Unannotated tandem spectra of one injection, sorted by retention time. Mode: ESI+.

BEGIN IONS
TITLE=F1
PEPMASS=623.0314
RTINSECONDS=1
125.9891 5
269.9366 5
287.9472 5
289.9417 7
290.9257 4
329.9525 4
331.9539 11
349.9671 4
351.9618 8
353.9560 6
373.9646 4
393.9700 23
395.9630 5
413.9750 13
415.9705 12
416.9625 4
455.9868 18
457.9837 6
475.9948 24
477.9888 35
478.9880 4
540.0067 99
541.0071 11
558.0148 29
559.0143 5
623.0335 100
END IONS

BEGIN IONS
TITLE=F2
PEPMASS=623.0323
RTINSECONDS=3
204.9749 4
269.9367 4
287.9459 5
289.9444 6
290.9232 4
311.9500 5
329.9601 5
331.9527 12
333.9461 5
349.9596 4
351.9608 8
352.9394 4
353.9507 5
373.9671 4
391.9730 4
393.9711 27
395.9698 4
413.9757 19
415.9732 18
455.9876 21
457.9856 6
475.9927 23
477.9864 39
478.9772 5
540.0048 100
541.0085 11
558.0177 32
623.0319 92
END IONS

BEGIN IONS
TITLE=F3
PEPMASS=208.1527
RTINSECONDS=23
116.0650 6
116.1093 7
117.0375 4
118.0576 5
125.0665 12
132.0870 13
146.1136 100
147.1220 18
150.0536 17
160.0539 6
168.0461 4
181.1324 7
208.1493 20
END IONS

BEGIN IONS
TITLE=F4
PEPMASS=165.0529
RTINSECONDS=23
95.0470 13
102.0456 4
103.0508 53
104.0555 7
106.0683 2
107.0434 2
113.0188 3
118.0319 3
119.0451 8
119.0705 3
120.0787 100
121.0819 4
121.0991 3
123.0420 8
124.0497 2
128.0366 3
136.0714 3
150.0480 4
153.0334 6
END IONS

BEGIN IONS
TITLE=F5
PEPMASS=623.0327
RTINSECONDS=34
125.9875 5
204.9740 4
248.9826 4
269.9371 5
287.9403 5
289.9433 7
290.9255 6
291.9363 7
309.9499 6
311.9466 7
329.9639 4
331.9533 14
333.9420 4
351.9562 14
352.9553 5
353.9560 9
391.9771 4
393.9682 25
395.9546 7
411.9796 4
413.9728 13
415.9695 20
416.9629 4
455.9866 19
456.9879 4
457.9827 9
475.9952 24
477.9214 6
477.9865 43
478.9758 5
540.0085 100
541.0092 12
558.0187 37
559.0201 4
602.0241 5
623.0334 100
END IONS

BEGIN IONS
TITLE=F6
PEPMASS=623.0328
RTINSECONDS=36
125.9921 5
204.9752 4
267.9406 5
269.9357 5
287.9459 6
289.9431 8
290.9287 4
291.9283 4
311.9459 3
331.9526 13
333.9497 5
351.9611 9
352.9461 4
353.9519 4
373.9566 5
393.9670 28
395.9697 6
413.9747 17
414.9593 4
415.9713 18
416.9660 3
455.9872 18
456.9951 4
457.9883 5
475.9903 25
477.9875 34
478.9728 6
540.0049 93
541.0114 13
558.0143 41
559.0266 6
623.0323 100
END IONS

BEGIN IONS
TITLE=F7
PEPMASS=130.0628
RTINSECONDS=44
103.0531 37
104.0565 7
130.0620 100
END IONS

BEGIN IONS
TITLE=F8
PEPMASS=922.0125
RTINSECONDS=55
196.0728 1
216.0827 1
314.1062 1
314.1880 2
345.0450 1
397.1526 1
421.2296 1
644.0225 2
677.9811 2
693.0432 1
789.9761 4
922.0151 100
END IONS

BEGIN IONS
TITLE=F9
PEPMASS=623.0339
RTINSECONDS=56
125.9903 6
267.9406 4
269.9321 5
287.9453 5
289.9421 6
290.9289 6
291.9357 4
311.9485 4
329.9550 4
331.9542 12
333.9503 6
349.9695 4
351.9611 10
352.9415 4
353.9577 5
373.9642 5
391.9754 4
393.9689 22
395.9697 4
411.9880 3
413.9755 17
415.9727 17
416.9616 4
455.9165 4
455.9881 26
457.9826 7
475.9954 23
477.9090 4
477.9880 37
478.9863 6
494.0050 3
540.0076 100
541.0117 13
558.0173 39
559.0214 5
623.0330 88
END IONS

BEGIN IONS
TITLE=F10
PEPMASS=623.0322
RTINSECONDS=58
168.0011 5
204.9725 5
269.9370 4
287.9435 4
289.9474 6
290.9249 5
291.9372 4
309.9551 4
331.9516 14
333.9470 4
351.9575 8
353.9535 5
354.9357 4
393.9644 19
413.9733 17
415.9695 14
455.9871 16
457.9838 8
475.9950 21
477.9879 39
478.9810 6
540.0049 94
541.0121 10
558.0161 31
623.0323 100
END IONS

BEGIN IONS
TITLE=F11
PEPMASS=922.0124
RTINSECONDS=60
204.0550 1
206.0715 1
322.9580 1
422.2236 1
471.1531 1
556.0953 1
632.3195 1
677.9523 1
678.9765 1
790.0004 4
790.9985 2
922.0126 100
END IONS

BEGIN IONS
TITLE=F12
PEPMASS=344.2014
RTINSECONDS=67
120.0479 7
129.1312 5
130.0853 5
138.0665 5
147.0804 7
152.0515 12
153.0717 13
154.0770 9
159.1130 5
168.0536 5
169.0699 7
183.1005 6
186.1152 7
188.1128 6
215.0256 7
216.0272 7
228.0884 7
229.0633 6
229.0848 10
231.0938 8
232.9860 6
233.0322 23
233.1891 5
245.1208 6
251.0435 19
251.0718 6
307.0706 6
327.0734 100
328.0707 16
329.0858 6
END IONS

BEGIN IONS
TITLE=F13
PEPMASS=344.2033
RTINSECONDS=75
95.0800 7
105.0686 6
107.0871 8
125.0745 5
133.0478 5
135.0977 7
136.0706 7
141.0672 9
144.1000 6
152.0359 7
152.0667 10
153.0263 6
153.0680 14
170.0665 7
171.0649 9
172.0573 6
175.0263 5
175.1274 5
181.0800 7
187.1438 7
201.1218 12
215.0364 6
215.1360 7
227.1655 5
229.0988 7
231.0439 8
233.0293 22
234.0315 10
245.1105 5
251.0132 7
251.0502 20
269.0536 5
280.1290 10
327.0804 100
328.0877 14
344.2000 6
END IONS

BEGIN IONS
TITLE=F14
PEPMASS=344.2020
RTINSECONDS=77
105.0706 7
107.0380 7
110.1013 7
118.0773 8
124.0500 8
136.0443 9
136.0662 7
139.0539 8
147.0837 10
147.1113 11
153.0682 24
166.0700 12
171.0799 11
181.0519 13
183.1095 8
187.1115 11
187.1441 7
196.0318 11
196.0851 8
197.0952 7
200.1176 8
205.0441 7
207.0254 7
224.0943 7
225.0938 8
228.1027 9
229.1044 8
233.0029 8
233.0338 25
251.0426 24
257.0933 7
265.0793 7
287.2044 9
327.0757 100
328.0476 12
329.0599 7
END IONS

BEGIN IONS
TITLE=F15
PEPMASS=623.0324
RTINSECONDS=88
125.9893 3
204.9733 3
247.9322 3
269.9389 5
274.9302 3
287.9466 4
289.9420 7
290.9243 5
291.9399 4
309.9519 4
329.9519 3
331.9514 11
333.9440 3
349.9650 4
351.9557 9
353.9542 5
371.9695 3
373.9630 4
391.9726 5
393.9690 24
395.9724 3
413.9745 18
414.9643 3
415.9728 12
416.9561 3
455.9876 21
457.9846 5
475.9915 22
477.9898 43
478.9849 5
540.0058 100
541.0061 13
558.0167 37
559.0126 4
623.0312 89
END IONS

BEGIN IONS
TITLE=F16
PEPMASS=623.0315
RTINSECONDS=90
125.9907 4
245.9404 4
269.9384 4
287.9415 4
289.9405 8
290.9278 5
291.9388 5
329.9612 4
331.9537 13
333.9505 4
351.9556 7
353.9553 4
373.9633 5
393.9684 24
395.9690 4
413.9742 13
415.9745 14
455.9883 19
457.9822 8
475.9961 23
477.9903 40
478.9828 6
540.0058 99
541.0142 12
558.0165 37
559.0150 3
623.0311 100
END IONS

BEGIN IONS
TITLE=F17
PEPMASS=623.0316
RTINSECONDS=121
245.9379 4
269.9383 6
287.9457 4
289.9408 8
290.9249 5
291.9418 4
329.9605 4
331.9536 11
333.9441 4
351.9589 8
353.9523 4
373.9657 4
393.9689 20
395.9610 4
411.9810 4
413.9753 14
415.9711 14
416.9588 4
455.9865 16
457.9830 5
475.9908 25
477.9875 37
478.9797 6
540.0057 100
541.0091 11
558.0171 34
559.0085 5
623.0323 96
END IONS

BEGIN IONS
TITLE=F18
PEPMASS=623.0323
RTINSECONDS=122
125.9904 4
269.9378 4
289.9436 8
290.9286 4
291.9364 4
331.9505 10
333.9506 4
351.9591 9
353.9531 5
354.9405 4
393.9664 17
395.9656 4
413.9764 12
415.9710 11
416.9606 4
455.9865 17
457.9855 7
475.9937 21
477.9897 35
478.9921 6
540.0059 100
541.0060 13
558.0179 31
559.0143 4
623.0309 92
END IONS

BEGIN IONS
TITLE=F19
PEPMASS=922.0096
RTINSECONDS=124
204.0912 1
253.0764 1
268.1414 1
421.1993 1
565.9532 2
622.0068 1
677.9726 3
789.9748 2
907.1916 1
922.0160 100
END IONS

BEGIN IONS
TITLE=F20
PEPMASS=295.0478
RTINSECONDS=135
109.0372 32
109.1015 3
110.0439 3
119.0447 2
127.0494 3
129.0956 2
135.0878 2
136.0476 3
136.0723 10
141.0060 2
161.0981 2
164.0468 2
173.9800 9
187.0141 3
200.1116 2
210.0800 2
216.1191 3
219.0256 2
220.0192 10
229.1299 3
230.0863 2
231.0049 2
232.0936 2
233.0528 3
237.0471 2
238.0276 100
239.0316 11
240.0172 4
240.0915 2
247.1431 2
249.0423 7
250.0413 2
251.0567 2
275.1376 11
276.1375 3
295.0439 12
END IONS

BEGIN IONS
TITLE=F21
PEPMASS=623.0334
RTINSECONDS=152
248.9805 3
269.9369 4
287.9486 4
289.9399 7
290.9263 4
291.9396 3
331.9498 12
333.9516 5
349.9627 4
351.9585 11
352.9417 3
373.9671 5
391.9703 4
393.9684 22
395.9672 5
413.9779 15
415.9708 14
416.9591 5
455.9875 19
457.9854 8
475.9918 24
477.9896 39
478.9922 7
540.0041 100
541.0082 10
558.0157 35
623.0323 95
END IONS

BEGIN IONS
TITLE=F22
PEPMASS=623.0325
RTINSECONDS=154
287.9457 5
289.9391 8
290.9257 4
291.9391 6
309.9538 4
311.9463 3
329.9593 4
331.9541 12
333.9509 5
351.9604 7
352.9478 3
371.9661 4
393.9720 23
395.9660 5
413.9769 13
415.9707 16
455.9870 21
457.9837 5
475.9925 25
476.9946 3
477.9894 36
478.9799 4
540.0061 93
541.0092 12
558.0175 34
559.0146 4
623.0300 100
END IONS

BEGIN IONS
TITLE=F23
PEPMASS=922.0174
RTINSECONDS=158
166.0820 1
187.1000 1
204.0909 2
204.1424 1
279.0918 1
280.1393 2
301.0700 15
302.0371 1
302.0728 3
302.1682 1
315.0769 2
347.1866 1
361.0974 1
422.7444 1
431.1487 1
438.2347 1
473.2466 1
510.2036 1
527.1754 1
530.1668 1
536.1413 1
544.2431 1
597.2445 1
615.2708 1
618.2532 1
669.2425 1
676.2737 1
677.9425 1
707.1690 1
790.0002 2
791.0270 2
841.4192 1
876.3918 1
918.3857 1
919.4709 1
922.0115 100
END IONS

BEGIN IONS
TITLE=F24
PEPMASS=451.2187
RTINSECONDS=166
96.0460 7
102.0517 8
115.0856 5
120.0779 100
121.0837 13
127.0825 8
129.1009 8
134.0970 6
136.0730 9
141.0667 8
159.0899 9
167.1168 6
181.0682 7
187.0699 15
197.1278 7
203.1034 8
207.1115 8
208.0691 7
215.1370 18
217.0996 6
219.0827 7
223.1077 5
225.0888 6
235.1062 23
245.1348 5
259.1057 5
265.1267 5
265.1536 7
266.1604 5
288.1302 6
305.1419 5
344.1366 6
347.0989 5
347.1311 7
357.1117 5
449.1924 6
END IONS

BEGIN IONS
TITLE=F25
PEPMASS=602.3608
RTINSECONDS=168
101.0649 11
129.0981 36
157.1018 12
169.0615 45
171.1201 10
185.0990 14
186.1239 13
187.1038 15
197.1062 11
198.0819 12
199.0689 11
200.0972 19
203.1046 17
209.0939 12
211.1090 13
212.1061 13
215.1417 36
233.1447 13
240.1120 26
243.1370 12
244.0885 11
244.1224 10
244.1644 18
268.1357 14
308.1711 28
325.1989 26
326.1511 15
336.1666 17
345.1270 11
353.1892 11
357.1714 12
559.3565 25
585.2908 17
585.3405 36
586.3404 30
602.3579 100
END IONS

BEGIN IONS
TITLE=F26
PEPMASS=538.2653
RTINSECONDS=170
120.0782 12
121.0794 10
129.0974 9
130.0445 9
136.0651 10
155.0781 21
166.0873 12
169.1142 9
183.1120 10
184.1147 10
187.1065 12
195.1142 9
201.1256 11
202.0838 8
215.1395 14
230.1641 9
237.0964 10
240.1433 8
256.1233 12
269.1208 9
309.0844 9
314.0842 9
315.1151 10
320.1292 9
326.2075 11
344.2221 12
362.2306 70
364.2341 14
381.1711 9
416.2319 9
423.1898 8
520.1718 9
529.2354 9
536.2475 11
536.2766 11
538.2673 100
END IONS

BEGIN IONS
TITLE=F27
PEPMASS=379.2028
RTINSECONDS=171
120.0795 70
124.0705 22
126.0921 11
127.0939 9
129.1012 21
136.0702 19
140.0641 15
164.0692 100
165.0739 12
166.0465 10
166.0821 38
167.0807 17
173.0921 14
175.1186 13
182.0785 63
183.0838 11
184.0908 12
187.1066 16
195.1128 9
207.1214 10
208.1144 10
213.0883 10
221.0873 17
223.1083 16
235.1033 28
239.0916 13
239.1482 14
247.1517 10
253.0970 9
267.1776 16
283.1680 10
302.1061 11
325.1850 12
343.1877 10
377.1554 16
377.1914 10
END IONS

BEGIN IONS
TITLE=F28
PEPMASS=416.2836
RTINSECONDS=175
114.0623 6
127.0879 10
129.1003 70
130.0808 5
136.0785 8
145.0584 7
147.1090 6
155.0768 33
157.0979 13
158.0914 6
159.1120 12
173.1152 5
175.1195 7
187.0766 5
187.1112 9
197.1625 17
199.1829 17
211.1115 6
214.1864 7
215.1422 7
223.1398 7
225.1593 7
229.1266 6
240.1673 100
242.1776 8
245.1884 10
254.1173 6
260.1982 8
268.1648 14
272.1530 7
285.1912 12
286.1508 6
286.1714 7
286.2056 6
353.2515 18
373.2767 8
END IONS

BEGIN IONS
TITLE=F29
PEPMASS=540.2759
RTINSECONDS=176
120.0788 23
129.0979 20
136.0754 23
159.0773 15
166.0927 11
170.1133 12
173.0901 13
185.1310 14
187.1072 19
195.1088 17
199.1052 14
201.1234 14
211.0895 18
212.1331 13
214.0995 11
229.1599 24
230.1156 12
230.1545 18
231.1129 14
235.1069 13
242.1175 12
283.2053 13
285.1822 11
302.0900 12
311.1936 13
336.1008 11
338.1912 12
346.2328 21
347.2096 13
350.1277 12
361.2409 11
362.2350 15
364.2461 41
537.2739 34
538.2433 34
540.2789 100
END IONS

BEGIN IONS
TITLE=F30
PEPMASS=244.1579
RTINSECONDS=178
111.0892 6
112.0638 11
112.0864 10
113.0632 6
116.0704 7
120.0794 9
125.0953 6
130.0968 9
131.1234 6
138.0640 8
141.0652 15
141.0968 8
154.0832 7
155.0793 7
156.0997 7
157.1081 10
158.0930 16
167.0731 5
168.0838 5
172.1191 5
175.1185 100
176.1033 6
176.1262 8
177.1367 8
183.0842 16
185.0944 8
195.1526 6
200.1126 37
201.1165 7
206.1098 6
209.1372 14
211.1498 5
214.1578 6
223.0987 5
226.1551 7
237.1747 5
END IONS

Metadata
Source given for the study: animalia
Mass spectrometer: maXis
Preparation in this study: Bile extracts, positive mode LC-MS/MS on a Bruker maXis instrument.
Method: positive mode LC-MS/MS, maXis
Material: bile
Dataset: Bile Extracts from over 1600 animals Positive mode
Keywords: Bile Acids, Animals, Bile Salts
Accession: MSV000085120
